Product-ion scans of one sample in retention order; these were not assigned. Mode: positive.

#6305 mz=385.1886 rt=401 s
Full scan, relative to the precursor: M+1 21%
mz_values: [70.0676, 270.1166, 116.0738, 136.0650, 231.1033, 134.0317, 198.1286, 155.0850, 127.0903, 385.1873, 288.1301, 88.0222, 196.0668, 213.0928]
intensity_values: [100, 83, 40, 31, 26, 23, 23, 21, 15, 7, 7, 6, 6, 6]

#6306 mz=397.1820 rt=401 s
mz_values: [100.0807, 120.0500, 136.0650, 250.1131, 72.0471, 270.1258, 70.0700, 155.0885, 231.1054, 298.0957]
intensity_values: [100, 18, 15, 12, 10, 7, 6, 4, 4, 4]

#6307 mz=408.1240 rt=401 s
mz_values: [261.0610, 176.0438, 243.0513, 100.0821, 76.0252, 104.0546, 114.0372, 196.0766, 201.1129, 208.0983, 215.0524, 217.0790, 236.1080, 245.0734, 253.1315, 356.1284, 144.0205, 156.0386, 158.0357, 162.0340, 179.0455, 180.1115, 194.0530, 202.0967, 207.1203, 225.1283, 229.1121, 233.0644]
intensity_values: [100, 53, 36, 27, 18, 18, 18, 18, 18, 18, 18, 18, 18, 18, 18, 18, 9, 9, 9, 9, 9, 9, 9, 9, 9, 9, 9, 9]

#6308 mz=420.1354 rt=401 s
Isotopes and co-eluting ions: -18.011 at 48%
mz_values: [71.0865, 76.0252, 179.0587, 308.1098, 97.1070, 162.0340, 171.0323, 176.0400, 291.0813, 56.0448, 72.0937, 84.0428, 91.0782, 102.0757, 142.0339, 150.0270, 217.0665, 223.0077, 226.9602, 233.0816, 236.0972, 243.0360, 245.0778, 245.8793, 286.0750, 318.0763, 335.8246, 342.0835]
intensity_values: [100, 100, 100, 100, 67, 67, 67, 67, 67, 33, 33, 33, 33, 33, 33, 33, 33, 33, 33, 33, 33, 33, 33, 33, 33, 33, 33, 33]

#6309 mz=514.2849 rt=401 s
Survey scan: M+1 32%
mz_values: [514.2833, 399.2029, 102.0587, 183.1533, 206.0557, 371.2164, 417.2325, 112.0901, 116.0692, 175.1220, 177.9452, 179.0455, 211.1484, 213.0888, 229.1291, 232.2926, 236.9163, 240.9460, 251.1343, 255.0581, 263.0357, 269.1381, 277.1652, 312.9812, 333.1798, 346.1086, 350.2335, 354.1447]
intensity_values: [100, 14, 9, 9, 9, 9, 9, 5, 5, 5, 5, 5, 5, 5, 5, 5, 5, 5, 5, 5, 5, 5, 5, 5, 5, 5, 5, 5]

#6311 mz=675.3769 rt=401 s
mz_values: [368.0336, 649.1544, 280.1093, 367.0771, 514.0920, 665.8823, 666.3539, 48.0677, 70.0676, 110.1288, 132.9519, 178.9628, 191.1197, 227.0660, 278.7209, 282.2868, 308.0999, 309.6956, 310.9309, 328.1479, 333.8034, 348.0854, 352.3961, 400.0345, 405.0252, 464.2391, 496.0645, 533.7004]
intensity_values: [100, 100, 67, 67, 67, 67, 67, 33, 33, 33, 33, 33, 33, 33, 33, 33, 33, 33, 33, 33, 33, 33, 33, 33, 33, 33, 33, 33]

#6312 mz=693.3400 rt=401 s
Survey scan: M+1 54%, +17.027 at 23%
mz_values: [693.3368, 104.9035, 386.0843, 472.2401, 490.2347, 163.0894, 222.1607, 224.9638, 229.1121, 274.1017, 280.0787, 324.3530, 335.6573, 345.0662, 365.7589, 367.2063, 368.0497, 388.7703, 433.0125, 440.8588, 453.7374, 454.9206, 456.4597, 460.2507, 508.4865, 512.3092, 524.4745, 584.2994]
intensity_values: [100, 4, 4, 4, 4, 2, 2, 2, 2, 2, 2, 2, 2, 2, 2, 2, 2, 2, 2, 2, 2, 2, 2, 2, 2, 2, 2, 2]

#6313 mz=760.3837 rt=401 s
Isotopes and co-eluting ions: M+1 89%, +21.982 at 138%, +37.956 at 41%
mz_values: [693.3368, 332.1544, 429.2132, 225.2485, 373.1577, 411.2059, 111.1043, 144.0897, 164.0816, 218.9444, 221.0936, 281.0509, 330.0856, 355.0816, 357.0918, 430.0959, 461.5118, 466.3369, 504.1415, 504.3087, 505.1170, 508.3565, 523.5095, 523.9404, 549.6124, 558.5806, 562.6402, 574.1862]
intensity_values: [100, 44, 44, 29, 29, 29, 15, 15, 15, 15, 15, 15, 15, 15, 15, 15, 15, 15, 15, 15, 15, 15, 15, 15, 15, 15, 15, 15]

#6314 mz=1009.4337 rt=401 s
mz_values: [1009.4360, 760.3946, 102.8610, 232.1834, 235.0360, 285.0491, 341.2444, 418.9365, 429.2132, 446.2724, 469.6934, 472.8358, 505.1107, 520.2540, 628.0277, 630.2344, 635.2507, 659.7748, 668.7031, 760.6698, 834.9720, 869.1340, 890.4724, 953.4390, 973.7988, 1003.4706, 1006.4422, 573.5601]
intensity_values: [100, 19, 10, 10, 10, 10, 10, 10, 10, 10, 10, 10, 10, 10, 10, 10, 10, 10, 10, 10, 10, 10, 10, 10, 10, 10, 10, 8]

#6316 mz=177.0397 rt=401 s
mz_values: [71.0687, 70.0700, 85.0403, 134.1033, 86.0282, 114.0793, 54.0440, 55.0164, 69.0619, 74.0083, 76.0056, 87.0623, 96.0519, 115.0585, 153.9896, 171.8548, 41.0008, 43.9152, 45.0493, 54.8956, 56.0122, 103.0121, 113.0728, 116.9977, 119.8607, 121.0468, 123.1260, 124.9715]
intensity_values: [100, 58, 58, 58, 29, 29, 14, 14, 14, 14, 14, 14, 14, 14, 14, 14, 12, 12, 12, 12, 12, 12, 12, 12, 12, 12, 12, 12]

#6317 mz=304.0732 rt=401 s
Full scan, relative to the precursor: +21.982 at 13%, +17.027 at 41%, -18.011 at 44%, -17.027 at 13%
mz_values: [84.0479, 129.0130, 156.0684, 175.0253, 211.0238, 130.0527, 165.0191, 184.0788, 286.0584, 70.0652, 85.0429, 86.0594, 137.0224, 185.0448, 229.0292, 240.0546, 59.9541, 71.0521, 77.0333, 93.0456, 101.0192, 111.1191, 111.9815, 113.0653, 114.0732, 124.9730, 128.0443, 142.0372]
intensity_values: [100, 80, 80, 80, 80, 60, 60, 60, 60, 40, 40, 40, 40, 40, 40, 40, 20, 20, 20, 20, 20, 20, 20, 20, 20, 20, 20, 20]

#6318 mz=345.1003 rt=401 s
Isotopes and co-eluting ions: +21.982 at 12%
mz_values: [173.0970, 127.0887, 310.0592, 199.0217, 156.0719, 44.0494, 253.0376, 328.0741, 110.0639, 114.0042, 128.0777, 136.0650, 142.0473, 152.0391, 168.0113, 216.0470, 279.0706, 283.0453, 70.0688, 81.0335, 112.0425, 121.0298, 130.0495, 165.0335, 203.0468, 232.0806, 239.0497, 251.0786]
intensity_values: [100, 47, 40, 32, 12, 10, 10, 10, 7, 7, 7, 7, 7, 7, 7, 7, 7, 7, 5, 5, 5, 5, 5, 5, 5, 5, 5, 5]

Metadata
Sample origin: Homo sapiens
Mass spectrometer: ABI Sciex 6600 TripleTOF
Study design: Untargeted metabolomics of MCF-7 breast cancer cells comparing control cells with YEATS4 knockdown cells. The study tests how this histone crotonylation reader affects fatty acid metabolism. Pooled QC samples were also run.
Material: breast cancer cells
Genotype: wild type
Strain: MCF-7
Sample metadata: chromatography: Reversed phase; ACQUITY UPLC BEH Amide (100 x 2.1mm,1.7um); treatment: Wild-type
Study: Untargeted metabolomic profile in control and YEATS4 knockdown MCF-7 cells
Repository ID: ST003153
